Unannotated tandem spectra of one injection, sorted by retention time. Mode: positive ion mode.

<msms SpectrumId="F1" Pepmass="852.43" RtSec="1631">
<MZ>257.317 283.273 285.232 311.267 447.381 493.445 509.532 510.523 511.193 583.402 584.393 655.574 672.146 672.912</MZ>
<i>21 568 999 30 22 571 29 200 764 80 23 57 28 153</i>
</msms>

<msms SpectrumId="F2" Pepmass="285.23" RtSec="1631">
<MZ>82.894 84.971 88.925 94.933 96.981 103.050 108.977 110.927 116.912 123.054 137.031 145.067 211.094 229.222</MZ>
<i>132 59 44 589 332 49 301 155 67 455 152 37 374 999</i>
</msms>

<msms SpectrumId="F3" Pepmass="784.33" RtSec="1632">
<MZ>285.223 286.274 311.326 312.372 313.375 511.237 512.273 521.524 522.503 523.558 537.309 538.384 539.353 540.941</MZ>
<i>690 147 200 145 580 868 344 131 238 999 116 159 434 114</i>
</msms>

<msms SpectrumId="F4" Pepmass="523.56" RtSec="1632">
<MZ>165.114 211.147 220.274 221.173 239.097 285.336 287.322 292.303 294.266 295.352 300.173 448.246</MZ>
<i>53 267 33 109 999 320 102 28 53 94 96 138</i>
</msms>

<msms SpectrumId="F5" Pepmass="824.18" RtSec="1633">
<MZ>549.654 555.287 569.286 571.220 579.275 581.372 583.338 595.196 646.530 647.547 804.418 805.532 806.415 807.066</MZ>
<i>293 961 294 293 999 224 510 232 950 677 346 398 250 240</i>
</msms>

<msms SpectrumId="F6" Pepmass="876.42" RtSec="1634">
<MZ>283.196 309.268 311.325 361.365 517.478 535.390 575.327 577.576 601.639 603.490 648.367 856.732 857.629 859.713</MZ>
<i>200 238 325 86 999 883 141 235 86 103 75 98 247 89</i>
</msms>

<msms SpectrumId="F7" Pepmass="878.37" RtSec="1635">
<MZ>283.211 285.310 309.206 311.300 517.430 518.460 519.473 535.331 536.490 537.454 679.378 680.394 681.391 698.626</MZ>
<i>314 999 566 172 874 545 640 998 797 663 100 99 171 153</i>
</msms>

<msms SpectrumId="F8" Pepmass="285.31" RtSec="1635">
<MZ>80.969 83.046 84.975 95.018 96.855 109.020 111.115 123.161 136.016 137.033 148.929 159.133 211.061 229.232</MZ>
<i>618 82 66 922 383 825 434 412 65 325 86 104 486 999</i>
</msms>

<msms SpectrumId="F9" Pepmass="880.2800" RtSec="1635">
<MZ>283.225 285.259 286.254 309.240 311.286 519.367 520.448 521.524 537.224 538.382 629.381 655.429 681.473 699.065</MZ>
<i>156 999 194 421 229 526 236 102 894 232 556 223 130 185</i>
</msms>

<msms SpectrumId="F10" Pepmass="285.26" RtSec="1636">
<MZ>81.001 85.073 95.032 97.011 103.010 108.971 111.063 122.880 137.037 145.112 193.244 211.201 229.217 230.238</MZ>
<i>306 104 805 303 126 692 289 389 251 125 133 321 999 139</i>
</msms>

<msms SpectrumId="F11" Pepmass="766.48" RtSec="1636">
<MZ>265.164 291.271 309.209 335.183 353.173 623.316 661.454 705.380 749.412 750.452</MZ>
<i>27 107 30 49 29 33 29 48 999 183</i>
</msms>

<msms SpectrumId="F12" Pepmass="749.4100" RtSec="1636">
<MZ>247.237 261.180 279.182 291.309 299.121 309.191 335.212 343.350 353.168 397.189 431.308 623.355 661.399 705.293</MZ>
<i>250 165 165 999 243 254 277 191 249 166 139 243 231 465</i>
</msms>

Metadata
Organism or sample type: Prochlorococcus marinus
Mass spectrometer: LTQ XL
Preparation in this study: Total lipid extract of culture; LTQ XL mass spectrometry, positive ion mode.
Method: LTQ XL, positive mode
Extract: total lipid extract
Strain: MIT 9215
Material: culture cells
Title: Prochlorococcus marinus str. MIT 9215 TLE positive mode
Repository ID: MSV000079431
